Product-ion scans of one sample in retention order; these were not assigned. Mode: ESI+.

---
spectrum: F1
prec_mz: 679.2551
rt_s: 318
mass: [337.105, 338.104, 365.137, 366.141]
abundance: [418, 77, 1000, 216]

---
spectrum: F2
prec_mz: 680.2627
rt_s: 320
mass: [337.106, 338.116, 353.285, 365.137, 366.138, 367.137]
abundance: [456, 189, 62, 1000, 258, 58]

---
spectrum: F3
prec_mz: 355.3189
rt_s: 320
mass: [77.003, 93.036, 95.011, 117.069, 154.997, 158.088, 165.167, 188.154, 189.165, 263.219, 313.278, 331.304, 332.305, 347.116]
abundance: [128, 64, 59, 64, 71, 62, 71, 69, 67, 59, 164, 1000, 185, 81]

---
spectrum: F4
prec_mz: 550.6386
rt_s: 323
mass: [117.092, 166.120, 168.104, 234.085, 295.226, 301.056, 337.103, 338.109, 355.077, 381.190, 409.219, 435.423, 447.039, 548.178]
abundance: [226, 226, 161, 202, 226, 169, 1000, 379, 266, 210, 194, 169, 194, 185]

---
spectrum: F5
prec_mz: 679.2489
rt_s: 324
mass: [337.104, 338.111, 365.137, 366.139]
abundance: [509, 147, 1000, 275]

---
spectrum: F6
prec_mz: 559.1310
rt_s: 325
mass: [147.976, 191.982, 223.053, 225.051, 287.005, 373.092, 374.098, 375.104, 461.446, 476.792, 556.316, 556.383, 557.203, 559.132]
abundance: [12, 12, 20, 17, 20, 31, 41, 17, 21, 20, 17, 15, 12, 1000]

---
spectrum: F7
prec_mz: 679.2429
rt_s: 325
mass: [337.104, 338.108, 365.138, 366.138, 367.147]
abundance: [518, 154, 1000, 156, 49]

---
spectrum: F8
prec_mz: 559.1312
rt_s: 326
mass: [223.059, 224.061, 225.043, 237.112, 287.000, 299.072, 301.057, 337.108, 356.084, 357.077, 371.109, 373.100, 374.098, 559.131]
abundance: [16, 10, 8, 8, 17, 10, 11, 18, 9, 18, 9, 47, 16, 1000]

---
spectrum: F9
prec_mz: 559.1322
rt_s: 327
mass: [117.090, 134.029, 190.891, 299.064, 301.092, 337.095, 357.072, 358.044, 372.095, 373.102, 497.148, 535.073, 557.279, 559.130]
abundance: [41, 64, 42, 52, 54, 58, 48, 48, 41, 73, 44, 46, 66, 1000]

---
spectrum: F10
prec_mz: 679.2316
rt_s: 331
mass: [337.104, 338.108, 365.136, 366.140]
abundance: [533, 95, 1000, 288]

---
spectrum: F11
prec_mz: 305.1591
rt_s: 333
mass: [105.034, 106.068, 165.013, 178.057, 216.885, 227.990, 273.033, 303.142, 305.157]
abundance: [48, 38, 38, 38, 48, 36, 36, 33, 1000]

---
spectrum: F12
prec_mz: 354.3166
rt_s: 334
mass: [75.019, 95.012, 105.029, 117.070, 145.106, 167.106, 185.046, 313.289, 331.302, 349.312, 349.356, 350.316, 351.872, 354.318]
abundance: [134, 238, 163, 267, 213, 139, 139, 198, 1000, 223, 163, 144, 139, 233]

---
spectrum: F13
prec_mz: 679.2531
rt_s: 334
mass: [337.106, 338.109, 339.111, 365.135, 366.135]
abundance: [496, 100, 40, 1000, 240]

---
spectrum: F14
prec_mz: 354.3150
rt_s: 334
mass: [76.025, 95.012, 111.120, 147.080, 150.092, 193.128, 307.063, 308.900, 313.290, 314.298, 331.303, 332.307, 350.311, 352.209]
abundance: [98, 153, 103, 203, 71, 79, 98, 79, 264, 87, 1000, 404, 100, 87]

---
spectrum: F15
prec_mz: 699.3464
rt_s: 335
mass: [108.087, 175.121, 229.005, 321.089, 337.106, 338.110, 355.071, 355.194, 368.333, 561.333, 595.949, 695.612, 696.335, 697.505]
abundance: [122, 85, 105, 80, 1000, 259, 74, 74, 103, 80, 77, 85, 80, 105]

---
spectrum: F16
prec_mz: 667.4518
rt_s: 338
mass: [117.090, 206.138, 239.096, 311.285, 337.100, 344.279, 351.129, 355.783, 386.251, 444.272, 445.300, 664.460, 665.510, 667.448]
abundance: [215, 157, 197, 135, 368, 144, 287, 188, 157, 152, 157, 139, 170, 1000]

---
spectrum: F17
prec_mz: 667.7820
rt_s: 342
mass: [111.124, 239.091, 243.160, 284.841, 293.214, 337.108, 365.142, 398.776, 552.329, 611.712, 623.015, 664.447, 665.532, 665.732]
abundance: [568, 843, 588, 608, 647, 1000, 608, 568, 784, 902, 627, 627, 627, 627]

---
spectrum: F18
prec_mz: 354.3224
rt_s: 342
mass: [75.030, 95.012, 117.070, 147.074, 153.161, 154.997, 193.145, 313.292, 331.305, 332.307, 333.308, 349.308, 350.315, 354.319]
abundance: [91, 89, 114, 93, 96, 77, 79, 406, 1000, 249, 86, 182, 93, 513]

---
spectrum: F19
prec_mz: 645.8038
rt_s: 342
mass: [115.069, 117.088, 146.102, 166.124, 175.134, 214.120, 234.171, 291.217, 305.136, 330.324, 337.106, 391.300, 643.585, 644.006]
abundance: [143, 261, 54, 76, 252, 63, 74, 57, 66, 50, 1000, 50, 156, 54]

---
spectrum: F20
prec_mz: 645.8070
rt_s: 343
mass: [99.078, 108.082, 117.087, 118.095, 137.106, 157.121, 166.125, 175.131, 175.157, 179.060, 204.157, 233.173, 337.108, 643.583]
abundance: [104, 421, 238, 91, 163, 75, 89, 332, 68, 70, 96, 139, 1000, 209]

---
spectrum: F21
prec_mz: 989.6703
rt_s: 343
mass: [101.096, 117.087, 170.989, 208.907, 215.139, 215.171, 233.175, 235.149, 337.104, 497.981, 735.487, 825.715, 871.074, 989.680]
abundance: [58, 65, 79, 68, 72, 58, 72, 72, 77, 70, 70, 77, 63, 1000]

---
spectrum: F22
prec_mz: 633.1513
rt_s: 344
mass: [224.064, 225.045, 301.062, 337.102, 356.073, 357.063, 371.099, 372.106, 373.095, 373.134, 448.122, 510.508, 526.435, 633.149]
abundance: [19, 19, 16, 16, 37, 40, 48, 32, 42, 14, 24, 24, 16, 1000]

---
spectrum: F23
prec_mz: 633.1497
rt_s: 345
mass: [166.126, 223.062, 224.062, 298.095, 301.057, 355.073, 356.075, 357.068, 372.100, 373.096, 374.094, 446.122, 447.127, 633.151]
abundance: [21, 43, 31, 16, 21, 32, 24, 59, 39, 67, 35, 25, 18, 1000]

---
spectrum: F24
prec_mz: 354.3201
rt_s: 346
mass: [77.001, 129.075, 147.080, 157.098, 267.008, 285.004, 313.293, 314.298, 331.302, 332.310, 349.316, 352.194, 352.214, 354.320]
abundance: [142, 114, 237, 95, 120, 108, 538, 237, 1000, 408, 250, 120, 133, 579]

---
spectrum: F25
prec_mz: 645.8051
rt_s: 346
mass: [99.079, 108.082, 115.074, 117.088, 166.128, 175.098, 175.132, 233.176, 291.217, 329.166, 333.164, 337.103, 367.266, 643.581]
abundance: [186, 371, 77, 393, 85, 58, 127, 156, 59, 81, 56, 1000, 63, 229]

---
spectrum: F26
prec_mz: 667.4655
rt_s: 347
mass: [117.087, 195.149, 225.153, 247.833, 291.220, 306.204, 338.103, 365.135, 391.297, 404.008, 554.881, 643.598, 645.586, 665.533]
abundance: [517, 414, 437, 667, 437, 425, 563, 678, 552, 460, 425, 494, 494, 1000]

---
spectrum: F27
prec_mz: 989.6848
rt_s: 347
mass: [175.133, 337.106, 391.720, 445.117, 509.122, 633.936, 668.115, 679.443, 752.191, 753.113, 796.565, 911.615, 987.706, 989.682]
abundance: [41, 37, 42, 40, 35, 59, 37, 58, 37, 44, 45, 41, 45, 1000]

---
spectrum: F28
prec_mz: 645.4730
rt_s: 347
mass: [99.079, 117.088, 137.106, 157.124, 166.126, 175.130, 204.153, 233.177, 234.177, 309.227, 337.103, 349.254, 391.311, 643.586]
abundance: [405, 1000, 318, 140, 194, 670, 168, 271, 123, 152, 567, 132, 198, 206]

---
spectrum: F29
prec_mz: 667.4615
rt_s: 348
mass: [117.089, 193.773, 195.800, 224.172, 260.135, 299.166, 337.107, 391.304, 460.273, 643.585, 644.600, 664.945, 665.528, 667.457]
abundance: [175, 97, 97, 112, 100, 109, 116, 212, 100, 278, 106, 128, 122, 1000]

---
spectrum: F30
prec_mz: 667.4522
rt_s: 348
mass: [87.040, 115.069, 117.085, 311.300, 319.178, 325.200, 337.103, 338.103, 621.418, 643.595, 644.587, 665.527, 665.579, 667.456]
abundance: [48, 55, 81, 68, 51, 54, 149, 55, 64, 173, 58, 92, 62, 1000]

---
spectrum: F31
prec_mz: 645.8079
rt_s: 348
mass: [87.039, 108.081, 115.072, 117.088, 137.106, 146.111, 157.120, 175.132, 231.162, 233.171, 234.179, 291.232, 337.105, 643.587]
abundance: [165, 163, 226, 385, 114, 97, 123, 130, 114, 224, 121, 97, 1000, 248]

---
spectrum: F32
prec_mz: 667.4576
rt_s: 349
mass: [117.087, 166.132, 193.771, 292.219, 306.873, 313.201, 325.881, 325.917, 364.256, 365.133, 446.834, 664.462, 665.543, 667.455]
abundance: [66, 62, 72, 59, 63, 54, 54, 54, 59, 58, 55, 118, 73, 1000]

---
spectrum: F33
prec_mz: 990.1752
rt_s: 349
mass: [143.029, 249.190, 255.238, 291.216, 337.110, 365.137, 540.366, 578.424, 663.418, 789.176, 924.001, 976.697, 986.920, 990.187]
abundance: [36, 33, 32, 36, 64, 39, 34, 34, 33, 35, 33, 36, 33, 1000]

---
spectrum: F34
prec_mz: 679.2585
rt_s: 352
mass: [337.104, 338.107, 365.136, 366.139]
abundance: [425, 101, 1000, 250]

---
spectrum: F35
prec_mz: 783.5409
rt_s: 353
mass: [108.083, 175.135, 192.047, 195.147, 291.215, 302.225, 313.872, 328.177, 337.102, 525.344, 756.441, 781.188, 781.881, 783.540]
abundance: [214, 121, 127, 151, 124, 142, 118, 115, 298, 202, 115, 172, 157, 1000]

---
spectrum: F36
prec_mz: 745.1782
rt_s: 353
mass: [115.070, 158.986, 166.140, 261.137, 267.173, 337.107, 365.137, 495.341, 499.683, 741.595, 742.570, 743.526, 743.587, 745.177]
abundance: [172, 128, 113, 107, 116, 252, 172, 104, 101, 128, 139, 148, 101, 1000]

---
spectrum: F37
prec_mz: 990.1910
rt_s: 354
mass: [193.145, 194.990, 233.174, 337.101, 338.103, 397.253, 447.291, 742.073, 851.274, 959.949, 987.683, 987.724, 988.243, 990.187]
abundance: [47, 52, 45, 70, 53, 61, 49, 44, 42, 59, 44, 45, 61, 1000]

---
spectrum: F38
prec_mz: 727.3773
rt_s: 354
mass: [87.039, 99.076, 102.096, 117.086, 137.101, 177.118, 215.148, 233.077, 233.176, 304.873, 337.105, 338.104, 389.251, 725.483]
abundance: [83, 118, 75, 188, 93, 113, 99, 73, 144, 75, 1000, 223, 69, 73]

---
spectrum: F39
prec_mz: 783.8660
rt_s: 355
mass: [115.072, 117.090, 175.141, 306.201, 363.912, 467.320, 526.350, 583.400, 628.445, 671.447, 779.912, 781.197, 781.587, 783.866]
abundance: [58, 99, 73, 55, 84, 70, 63, 87, 53, 53, 55, 72, 79, 1000]

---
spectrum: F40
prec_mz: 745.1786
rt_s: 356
mass: [99.074, 166.126, 175.140, 177.103, 232.108, 310.234, 313.101, 337.112, 411.934, 479.969, 505.337, 563.373, 743.526, 745.177]
abundance: [81, 69, 70, 61, 50, 52, 49, 77, 49, 63, 88, 56, 50, 1000]

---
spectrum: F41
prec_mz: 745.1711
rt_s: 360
mass: [117.087, 311.193, 337.108, 358.192, 380.253, 438.799, 466.794, 467.817, 485.013, 505.348, 742.537, 742.587, 743.606, 745.181]
abundance: [58, 60, 53, 66, 57, 104, 52, 82, 58, 74, 53, 66, 69, 1000]

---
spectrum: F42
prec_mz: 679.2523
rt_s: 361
mass: [337.104, 338.108, 365.137, 366.139]
abundance: [454, 121, 1000, 268]

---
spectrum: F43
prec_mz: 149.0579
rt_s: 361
mass: [105.025, 116.971, 118.967, 123.054, 124.962, 149.057]
abundance: [62, 50, 59, 76, 82, 1000]

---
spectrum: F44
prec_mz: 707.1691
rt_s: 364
mass: [223.062, 299.074, 337.106, 357.068, 359.036, 365.137, 366.141, 371.101, 372.103, 373.101, 431.097, 707.171]
abundance: [47, 47, 59, 94, 49, 999, 211, 81, 86, 91, 42, 1000]

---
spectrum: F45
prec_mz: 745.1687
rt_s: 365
mass: [87.042, 175.134, 299.050, 331.230, 337.110, 371.244, 409.270, 447.295, 554.373, 737.521, 738.516, 741.581, 742.587, 745.180]
abundance: [61, 61, 60, 61, 71, 54, 63, 57, 79, 85, 60, 78, 99, 1000]

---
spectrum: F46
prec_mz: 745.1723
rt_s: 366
mass: [99.076, 115.068, 117.091, 175.132, 233.172, 409.266, 438.796, 444.273, 737.509, 741.593, 742.600, 743.349, 743.523, 745.175]
abundance: [44, 49, 51, 62, 46, 41, 62, 45, 47, 84, 52, 52, 54, 1000]

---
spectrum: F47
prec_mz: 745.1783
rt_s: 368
mass: [87.040, 115.070, 117.089, 166.122, 175.133, 186.121, 262.200, 300.061, 371.241, 409.274, 525.862, 639.409, 743.523, 745.177]
abundance: [52, 49, 71, 39, 52, 41, 45, 39, 43, 49, 37, 37, 56, 1000]

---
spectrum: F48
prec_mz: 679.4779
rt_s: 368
mass: [337.105, 338.109, 365.136, 366.140]
abundance: [354, 110, 1000, 257]

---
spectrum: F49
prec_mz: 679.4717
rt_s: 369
mass: [337.105, 338.106, 365.136, 366.140, 367.145]
abundance: [475, 93, 1000, 214, 51]

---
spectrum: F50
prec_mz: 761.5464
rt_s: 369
mass: [101.094, 108.083, 117.089, 137.105, 157.120, 166.126, 175.131, 186.122, 194.112, 195.146, 204.154, 224.181, 233.172, 291.219]
abundance: [158, 359, 1000, 349, 375, 247, 635, 158, 171, 181, 247, 168, 342, 158]

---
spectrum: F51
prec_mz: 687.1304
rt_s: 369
mass: [148.958, 175.137, 186.119, 194.773, 234.829, 302.212, 337.104, 365.139, 404.337, 662.855, 683.722, 684.638, 685.428, 687.133]
abundance: [127, 103, 123, 147, 120, 110, 220, 117, 117, 103, 137, 223, 187, 1000]

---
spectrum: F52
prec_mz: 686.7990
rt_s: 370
mass: [186.118, 233.079, 251.190, 337.106, 365.128, 387.148, 391.407, 641.450, 666.633, 683.538, 684.602, 684.649, 684.778, 686.802]
abundance: [85, 95, 98, 143, 77, 85, 82, 74, 167, 82, 77, 90, 85, 1000]

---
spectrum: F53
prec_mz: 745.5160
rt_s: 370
mass: [117.089, 137.103, 157.118, 166.127, 175.130, 184.077, 233.171, 305.873, 306.200, 438.291, 641.934, 743.324, 743.516, 745.518]
abundance: [118, 121, 47, 62, 102, 47, 48, 58, 50, 64, 57, 53, 57, 1000]

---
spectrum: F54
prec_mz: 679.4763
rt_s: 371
mass: [337.106, 338.111, 365.136, 366.138]
abundance: [353, 130, 1000, 225]

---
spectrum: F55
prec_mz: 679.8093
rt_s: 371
mass: [337.105, 338.106, 365.136, 366.139]
abundance: [490, 77, 1000, 238]

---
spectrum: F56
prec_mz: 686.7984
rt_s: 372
mass: [171.096, 174.082, 175.152, 264.180, 273.196, 289.220, 305.875, 337.102, 365.131, 371.184, 487.108, 649.184, 684.643, 686.796]
abundance: [95, 98, 109, 84, 89, 98, 84, 151, 103, 78, 78, 78, 98, 1000]

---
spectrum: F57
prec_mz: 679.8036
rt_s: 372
mass: [337.106, 338.106, 365.137, 366.139, 496.333]
abundance: [499, 80, 1000, 238, 41]

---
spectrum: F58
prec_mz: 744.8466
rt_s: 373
mass: [117.089, 155.079, 157.117, 175.134, 206.144, 217.105, 261.138, 275.198, 299.060, 359.028, 437.866, 738.759, 743.193, 744.848]
abundance: [204, 67, 155, 157, 69, 83, 73, 73, 79, 71, 75, 71, 94, 1000]

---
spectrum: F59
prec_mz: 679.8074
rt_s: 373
mass: [337.106, 338.112, 365.136, 366.140, 367.148]
abundance: [475, 99, 1000, 245, 44]

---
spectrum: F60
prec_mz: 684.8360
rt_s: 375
mass: [87.041, 193.101, 217.110, 291.114, 306.875, 337.104, 338.109, 363.916, 365.135, 366.145, 411.229, 458.106, 466.795, 632.514]
abundance: [577, 215, 335, 221, 221, 510, 1000, 262, 429, 799, 275, 295, 269, 248]

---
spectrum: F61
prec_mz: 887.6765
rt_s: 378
mass: [87.078, 247.009, 337.106, 338.108, 343.186, 377.759, 436.308, 490.016, 676.443, 850.107, 872.179, 872.333, 883.687, 887.676]
abundance: [100, 87, 147, 113, 90, 100, 150, 93, 97, 110, 97, 113, 147, 1000]

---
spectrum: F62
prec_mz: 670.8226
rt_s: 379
mass: [87.040, 99.077, 108.082, 115.073, 117.089, 137.107, 166.127, 175.133, 186.124, 195.147, 215.149, 233.177, 447.296, 621.414]
abundance: [460, 692, 808, 595, 950, 1000, 758, 521, 624, 466, 592, 526, 416, 439]

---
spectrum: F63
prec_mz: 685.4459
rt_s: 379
mass: [99.074, 137.105, 163.908, 175.131, 194.107, 232.118, 262.712, 273.188, 337.099, 339.106, 365.132, 366.142, 367.141, 685.438]
abundance: [70, 93, 62, 112, 66, 77, 91, 141, 102, 64, 141, 79, 145, 1000]

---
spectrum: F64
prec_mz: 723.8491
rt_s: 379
mass: [108.082, 115.074, 117.089, 137.105, 175.133, 233.176, 291.214, 495.269, 551.328, 607.389, 663.454, 664.453, 685.443, 686.439]
abundance: [182, 199, 518, 203, 299, 208, 160, 183, 194, 256, 1000, 292, 238, 153]

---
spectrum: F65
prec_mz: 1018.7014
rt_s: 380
mass: [175.129, 185.113, 382.973, 389.263, 395.039, 496.326, 563.389, 564.448, 629.501, 834.316, 982.828, 1008.782, 1016.739, 1018.699]
abundance: [40, 37, 49, 37, 49, 45, 45, 61, 37, 67, 49, 40, 40, 1000]

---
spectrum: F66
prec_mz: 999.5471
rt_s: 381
mass: [101.091, 117.088, 157.122, 175.128, 233.175, 337.104, 338.111, 349.261, 685.443, 686.430]
abundance: [46, 53, 58, 72, 159, 1000, 188, 48, 196, 44]

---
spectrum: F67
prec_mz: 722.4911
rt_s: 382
mass: [117.088, 137.105, 175.133, 439.203, 495.269, 496.272, 551.331, 552.329, 607.392, 608.395, 663.455, 664.457, 665.459, 685.437]
abundance: [159, 61, 105, 88, 196, 60, 251, 96, 428, 145, 1000, 430, 133, 186]

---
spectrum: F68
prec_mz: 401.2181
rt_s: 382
mass: [163.073, 278.085, 347.992, 349.001, 352.679, 353.180, 353.676, 354.179, 368.002, 377.999, 378.999, 390.715, 391.213, 399.308]
abundance: [263, 115, 139, 103, 1000, 259, 236, 191, 126, 121, 124, 155, 99, 360]

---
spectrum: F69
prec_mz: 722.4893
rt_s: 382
mass: [117.088, 175.132, 439.204, 495.266, 551.327, 552.333, 607.392, 608.395, 663.454, 664.457, 665.461, 685.434, 686.440]
abundance: [61, 68, 66, 132, 163, 69, 256, 119, 1000, 500, 94, 163, 40]

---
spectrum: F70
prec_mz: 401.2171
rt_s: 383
mass: [147.116, 163.075, 164.084, 251.090, 337.992, 352.680, 353.175, 353.409, 353.679, 354.178, 368.000, 386.995, 390.210, 399.307]
abundance: [59, 150, 71, 57, 74, 1000, 405, 64, 208, 170, 98, 64, 108, 444]

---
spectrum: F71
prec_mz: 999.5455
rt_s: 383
mass: [337.104, 338.111, 685.440, 686.448]
abundance: [1000, 194, 173, 44]

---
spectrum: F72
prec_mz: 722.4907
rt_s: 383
mass: [383.140, 439.204, 495.266, 551.331, 552.332, 607.392, 608.393, 663.454, 664.456, 665.460, 685.437, 686.444]
abundance: [41, 66, 135, 178, 56, 252, 125, 1000, 425, 88, 134, 40]

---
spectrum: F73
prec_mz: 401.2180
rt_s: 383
mass: [149.987, 352.677, 353.183, 353.678, 354.181, 354.681, 358.015, 360.198, 367.991, 378.021, 387.012, 390.209, 399.290, 399.319]
abundance: [86, 1000, 384, 348, 198, 79, 59, 106, 72, 78, 104, 61, 76, 67]

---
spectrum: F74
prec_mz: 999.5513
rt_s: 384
mass: [117.090, 175.133, 337.105, 338.107, 685.436, 686.443]
abundance: [42, 44, 1000, 127, 149, 55]

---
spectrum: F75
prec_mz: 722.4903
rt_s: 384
mass: [117.088, 175.130, 439.201, 495.267, 551.330, 552.331, 607.393, 608.396, 663.453, 664.457, 665.457, 685.437]
abundance: [50, 43, 72, 126, 190, 63, 271, 129, 1000, 457, 98, 169]

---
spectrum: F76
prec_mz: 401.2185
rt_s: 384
mass: [105.033, 133.973, 278.076, 346.989, 352.680, 353.180, 353.677, 354.177, 354.199, 354.671, 357.993, 368.998, 399.311, 401.214]
abundance: [90, 86, 78, 88, 1000, 491, 296, 130, 91, 105, 88, 157, 267, 93]

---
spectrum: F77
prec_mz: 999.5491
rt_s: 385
mass: [337.104, 338.105, 339.113, 685.434, 686.444]
abundance: [1000, 211, 52, 185, 66]

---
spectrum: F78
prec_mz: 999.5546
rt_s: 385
mass: [117.091, 175.129, 337.104, 338.109, 685.433, 686.438]
abundance: [62, 62, 1000, 176, 154, 59]

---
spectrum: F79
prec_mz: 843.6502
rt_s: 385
mass: [117.084, 175.131, 176.135, 178.126, 186.131, 233.172, 255.245, 682.631, 765.370, 784.198, 839.696, 841.574, 841.911, 843.643]
abundance: [135, 202, 87, 102, 106, 146, 79, 123, 81, 141, 127, 127, 108, 1000]

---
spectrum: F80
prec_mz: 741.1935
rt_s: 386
mass: [115.075, 117.089, 157.126, 167.054, 239.096, 299.060, 300.064, 355.065, 359.028, 415.043, 429.090, 496.332, 503.109, 554.877]
abundance: [218, 312, 223, 194, 420, 1000, 304, 194, 321, 252, 326, 319, 388, 192]

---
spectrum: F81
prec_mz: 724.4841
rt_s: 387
mass: [117.088, 233.176, 439.204, 495.263, 496.269, 551.329, 552.333, 607.392, 608.396, 663.455, 664.456, 665.460, 685.435, 686.439]
abundance: [105, 79, 113, 182, 92, 309, 104, 443, 152, 1000, 380, 96, 225, 117]

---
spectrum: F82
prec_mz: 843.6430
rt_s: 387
mass: [157.121, 176.130, 295.219, 395.286, 409.271, 474.848, 505.792, 664.621, 759.382, 783.873, 815.265, 839.713, 840.659, 841.657]
abundance: [796, 648, 648, 722, 685, 593, 537, 537, 815, 611, 666, 666, 537, 1000]

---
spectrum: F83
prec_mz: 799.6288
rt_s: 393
mass: [115.072, 117.089, 137.101, 175.133, 186.126, 204.157, 233.175, 337.106, 338.106, 467.310, 503.323, 796.552, 796.684, 799.631]
abundance: [73, 241, 76, 149, 96, 75, 167, 73, 64, 82, 63, 59, 66, 1000]

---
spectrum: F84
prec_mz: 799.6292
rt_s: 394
mass: [99.078, 115.071, 117.089, 133.085, 137.103, 173.115, 175.132, 186.119, 233.175, 291.218, 337.106, 583.383, 795.616, 799.630]
abundance: [99, 88, 286, 85, 94, 85, 223, 86, 117, 146, 133, 83, 95, 1000]

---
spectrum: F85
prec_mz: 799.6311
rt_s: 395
mass: [87.039, 99.077, 115.070, 117.087, 137.099, 175.134, 235.164, 247.824, 262.139, 380.744, 438.293, 496.324, 641.431, 799.628]
abundance: [149, 125, 116, 286, 106, 141, 78, 110, 80, 127, 86, 78, 86, 1000]

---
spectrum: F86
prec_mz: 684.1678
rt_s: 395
mass: [108.082, 117.092, 159.112, 175.131, 233.176, 291.218, 337.116, 338.102, 339.111, 365.138, 366.139, 367.141, 622.040, 665.624]
abundance: [857, 629, 238, 916, 354, 397, 365, 556, 243, 502, 1000, 916, 228, 302]

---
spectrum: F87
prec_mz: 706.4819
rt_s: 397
mass: [365.135, 366.139, 367.138, 703.344, 706.490]
abundance: [1000, 183, 72, 41, 127]

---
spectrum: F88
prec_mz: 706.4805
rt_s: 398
mass: [108.087, 365.136, 366.138, 704.703, 706.479]
abundance: [54, 1000, 166, 50, 104]

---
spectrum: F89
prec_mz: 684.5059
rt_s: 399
mass: [87.040, 108.081, 117.088, 118.088, 137.101, 166.126, 175.133, 204.149, 233.175, 338.110, 339.105, 365.130, 366.135, 367.142]
abundance: [385, 447, 863, 422, 342, 335, 1000, 348, 671, 335, 441, 410, 298, 957]

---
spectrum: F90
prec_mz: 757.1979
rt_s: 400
mass: [99.062, 108.084, 175.132, 267.859, 273.185, 325.952, 447.289, 467.313, 496.329, 496.827, 525.355, 640.439, 690.459, 755.599]
abundance: [68, 134, 66, 107, 101, 87, 85, 149, 83, 120, 85, 98, 76, 1000]

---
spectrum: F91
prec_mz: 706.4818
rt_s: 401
mass: [99.077, 193.772, 233.110, 337.112, 365.136, 366.139, 704.152, 706.485]
abundance: [60, 41, 45, 51, 1000, 288, 47, 370]

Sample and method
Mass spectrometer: maXis
Study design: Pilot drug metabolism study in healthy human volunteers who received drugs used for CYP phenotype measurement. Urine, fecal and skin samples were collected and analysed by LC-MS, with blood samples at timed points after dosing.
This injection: run type: blank
Study: DrugMetabolism
